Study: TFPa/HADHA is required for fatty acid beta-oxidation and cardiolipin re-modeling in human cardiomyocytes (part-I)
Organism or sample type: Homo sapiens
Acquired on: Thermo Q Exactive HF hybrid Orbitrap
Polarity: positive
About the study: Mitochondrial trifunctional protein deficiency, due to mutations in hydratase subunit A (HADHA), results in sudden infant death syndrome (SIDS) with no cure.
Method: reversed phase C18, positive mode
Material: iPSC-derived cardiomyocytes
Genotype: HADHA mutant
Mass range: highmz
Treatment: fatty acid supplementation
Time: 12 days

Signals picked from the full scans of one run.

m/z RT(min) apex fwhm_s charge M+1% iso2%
1639.031 4.17 2.1e5 2 1 67 -
1411.794 4.17 1.9e5 3 1 86 36
1660.007 4.17 1.9e5 2 - - -
1618.057 4.17 1.3e5 2 1 62 38
1245.920 4.17 1.1e5 3 2 143 -
1547.023 4.17 1.1e5 3 1 91 -
1569.016 4.17 9.1e4 3 1 73 66
1597.051 4.17 8.2e4 2 1 84 -
1526.049 4.17 8.1e4 2 - - -
1642.050 4.17 7.2e4 2 1 81 43
1456.033 4.17 6.9e4 2 1 86 -
1296.955 4.17 4.4e4 4 2 139 -
1406.024 4.17 7.8e4 2 - - -
1686.012 4.17 5.4e4 3 1 90 85
1634.998 4.17 5.0e4 3 - - -
1576.051 4.17 4.8e4 3 - - -
1390.816 4.18 5.0e4 3 - - -
1297.876 4.18 4.4e4 2 - - -
1486.356 4.20 8.3e4 2 1 31 -
1389.813 4.20 6.7e4 3 - - -
1347.452 4.21 8.5e4 8 - - -
1474.362 4.21 4.4e5 2 2 178 -
1539.372 4.21 2.9e5 7 1 14 -
1539.515 4.21 2.7e5 7 1 11 -
1538.945 4.21 1.5e5 6 1 81 -
1795.765 4.21 1.2e5 6 1 23 -
1796.266 4.21 7.9e4 4 - - -
1273.880 4.21 7.4e4 2 1 64 -
1538.659 4.21 5.4e4 2 - - -
1486.858 4.21 5.1e4 2 - - -
1596.047 4.21 5.1e4 5 - - -
1517.911 4.21 4.5e4 2 2 171 -
1539.801 4.21 1.9e5 6 - - -
1538.802 4.21 1.2e5 3 - - -
1795.432 4.21 1.0e5 6 2 139 -
1796.100 4.21 1.0e5 4 - - -
1497.396 4.21 5.5e4 3 2 90 -
1539.087 4.21 2.3e5 6 1 44 -
1795.600 4.21 1.4e5 4 1 27 -
1545.011 4.21 1.2e5 3 - - -
1347.328 4.21 1.2e5 6 - - -
1573.047 4.21 8.5e4 7 - - -
1669.962 4.21 6.8e4 3 1 85 100
1647.986 4.21 5.6e4 4 1 81 76
1627.006 4.21 5.5e4 3 - - -
1590.024 4.22 3.9e5 3 - - -
1539.230 4.22 3.1e5 6 - - -
1539.658 4.22 2.8e5 5 - - -
1612.006 4.22 2.5e5 3 - - -
1546.059 4.22 2.4e5 2 1 101 50
1502.055 4.22 1.7e5 6 - - -
1496.071 4.22 1.3e5 3 1 87 -
1346.953 4.22 1.3e5 5 - - -
1346.702 4.22 1.0e5 4 2 146 -
1604.029 4.22 9.2e4 3 1 84 -
1795.266 4.22 9.0e4 4 - - -
1563.083 4.22 5.8e4 2 1 91 -
1346.578 4.22 5.6e4 4 1 120 -
1584.011 4.22 5.4e4 2 - - -
1519.050 4.22 5.0e4 3 - - -
1474.091 4.22 4.5e4 3 1 86 -
1581.034 4.22 4.5e4 3 1 133 -
1568.043 4.23 5.7e5 2 1 94 58
1591.027 4.23 3.7e5 3 1 97 66
1523.029 4.23 2.6e5 3 1 81 49
1613.009 4.23 2.5e5 3 1 99 69
1501.045 4.23 2.2e5 5 - - -
1347.077 4.23 1.3e5 7 - - -
1346.828 4.23 1.2e5 7 - - -
1274.942 4.23 1.0e5 4 2 145 -
1637.009 4.23 9.1e4 3 - - -
1605.991 4.23 7.6e4 3 - - -
1520.059 4.23 5.1e4 4 - - -
1624.994 4.23 4.4e4 3 1 158 -
1498.080 4.23 6.0e4 3 - - -
1726.043 4.23 4.8e4 2 1 97 -
1704.057 4.23 7.9e4 8 1 84 -
1518.047 4.23 5.1e4 3 - - -
1499.029 4.24 2.2e5 3 1 92 -
1478.053 4.24 1.5e5 7 - - -
1636.007 4.24 9.7e4 4 - - -
1276.445 4.24 7.8e4 4 - - -
1639.021 4.24 4.9e4 3 - - -
1521.005 4.24 1.2e5 3 1 87 -
1540.229 4.24 5.5e4 8 - - -
1628.013 4.24 5.1e4 4 - - -
1326.477 4.24 6.8e4 4 2 95 -
1347.703 4.25 6.0e4 4 - - -
1243.753 4.25 6.0e5 3 1 73 31
1654.042 4.25 3.5e5 3 1 89 59
1676.023 4.25 2.1e5 2 1 87 98
1549.047 4.25 1.5e5 6 - - -
1698.007 4.25 1.4e5 2 1 91 107
1477.048 4.25 1.3e5 7 - - -
1631.010 4.25 7.5e4 5 - - -
1479.058 4.25 6.8e4 8 - - -
1711.996 4.25 6.7e4 4 1 99 -
1582.068 4.25 6.6e4 3 - - -
1721.998 4.25 6.4e4 1 1 74 66
1796.434 4.25 6.0e4 4 - - -
1692.006 4.25 5.9e4 1 1 90 82
1681.042 4.26 4.8e4 3 - - -
1325.975 4.26 4.6e4 4 - - -
1632.057 4.27 1.6e5 3 - - -
1609.017 4.27 1.4e5 4 1 85 -
1255.761 4.27 6.6e4 4 2 76 -
1343.754 4.27 5.7e4 3 2 113 -
1762.020 4.27 6.2e5 3 1 103 51
1482.053 4.27 6.0e5 2 1 87 -
1784.006 4.27 3.1e5 3 1 115 59
1432.034 4.27 2.9e5 3 1 80 -
1735.092 4.27 2.8e5 2 1 94 48
1587.039 4.27 2.4e5 4 1 62 -
1558.079 4.27 1.7e5 3 1 106 -
1668.048 4.27 1.5e5 3 - - -
1550.049 4.27 1.5e5 5 1 138 -
1690.024 4.27 1.4e5 4 - - -
1722.056 4.27 1.1e5 3 - - -
1574.052 4.27 9.0e4 7 1 91 53
1532.062 4.27 8.2e4 3 1 98 -
1714.007 4.27 7.7e4 4 1 121 -
1405.074 4.27 7.2e4 3 1 71 -
1751.522 4.27 7.1e4 3 - - -
1777.983 4.27 7.0e4 3 1 102 86
1771.979 4.27 6.6e4 3 1 107 -
1333.264 4.27 6.6e4 3 - - -
1600.067 4.27 6.5e4 5 - - -
1763.526 4.27 6.4e4 3 - - -
1583.076 4.27 6.3e4 3 - - -
1667.027 4.27 6.2e4 4 - - -
1431.089 4.27 5.3e4 1 - - -
1784.511 4.27 4.8e4 2 - - -
1710.997 4.27 4.5e4 3 - - -
1749.014 4.27 4.5e4 4 - - -
1561.087 4.27 4.3e4 2 - - -
1755.995 4.28 9.3e4 3 1 86 65
1280.766 4.28 8.2e4 3 2 90 -
1710.531 4.28 6.6e4 4 - - -
1697.008 4.28 4.8e4 3 - - -
1277.754 4.28 4.5e4 5 - - -
1710.025 4.29 8.2e4 4 1 72 -
1773.514 4.29 6.0e4 3 2 124 -
1255.256 4.29 5.2e4 3 1 97 -
1707.515 4.29 4.9e4 4 1 93 -
1613.064 4.29 6.4e5 3 1 95 -
1635.046 4.29 5.5e5 3 1 94 -
1563.048 4.29 3.4e5 3 1 95 48
1585.028 4.29 3.1e5 4 1 88 -
1657.034 4.29 2.6e5 4 1 97 54
1694.060 4.29 2.1e5 5 - - -
1691.029 4.29 1.3e5 4 - - -
1616.075 4.29 1.2e5 3 1 24 -
1303.960 4.29 1.2e5 4 2 122 -
1455.092 4.29 1.2e5 3 1 69 35
1530.059 4.29 8.3e4 3 1 71 -
1762.524 4.29 7.4e4 3 - - -
1599.061 4.29 7.4e4 5 - - -
1311.776 4.29 5.9e4 4 - - -
1557.650 4.29 5.8e4 2 - - -
1593.014 4.29 4.9e4 2 1 82 -
1623.049 4.29 4.9e4 4 - - -
1697.520 4.29 4.6e4 4 - - -
1759.002 4.29 4.5e4 5 1 165 -
1607.009 4.29 1.5e5 4 1 107 -
1787.016 4.29 8.6e4 4 - - -
1280.265 4.29 7.6e4 3 1 97 -
1632.523 4.29 6.0e4 3 1 59 -
1733.986 4.29 5.4e4 3 - - -
1355.997 4.29 5.4e4 4 - - -
1662.051 4.29 5.0e4 1 - - -
1332.758 4.29 4.9e4 4 - - -
1277.255 4.29 4.6e4 3 1 83 -
1557.980 4.29 4.4e4 2 - - -
1604.092 4.29 4.4e4 2 - - -
1686.039 4.29 5.2e4 4 - - -
1650.996 4.29 4.6e4 7 1 134 101
1734.013 4.30 6.7e4 1 - - -
1698.532 4.30 5.0e4 3 - - -
1716.042 4.30 2.0e5 4 1 97 -
1695.067 4.30 1.9e5 9 - - -
1738.004 4.30 9.2e4 4 1 103 -
1480.040 4.30 7.9e4 4 1 72 -
1782.005 4.30 6.5e4 4 - - -
1722.529 4.30 5.4e4 3 - - -
1354.995 4.30 4.7e4 5 2 153 -
1709.006 4.30 4.6e4 3 - - -
1312.779 4.30 4.5e4 4 - - -
1752.533 4.30 4.4e4 3 - - -
1408.037 4.31 7.0e5 4 1 84 38
1766.057 4.31 6.7e5 2 1 97 55
1788.031 4.31 2.7e5 1 1 96 54
1810.030 4.31 1.8e5 2 1 85 52
1633.048 4.31 1.7e5 5 1 77 -
1683.056 4.31 1.0e5 2 1 113 64
1703.029 4.31 4.4e4 4 - - -
1661.063 4.31 2.1e5 2 1 91 56
1443.092 4.31 6.7e4 2 1 116 -
1281.773 4.31 4.8e4 2 2 91 -
1788.536 4.31 4.4e4 1 - - -
1611.044 4.32 3.1e5 3 1 91 -
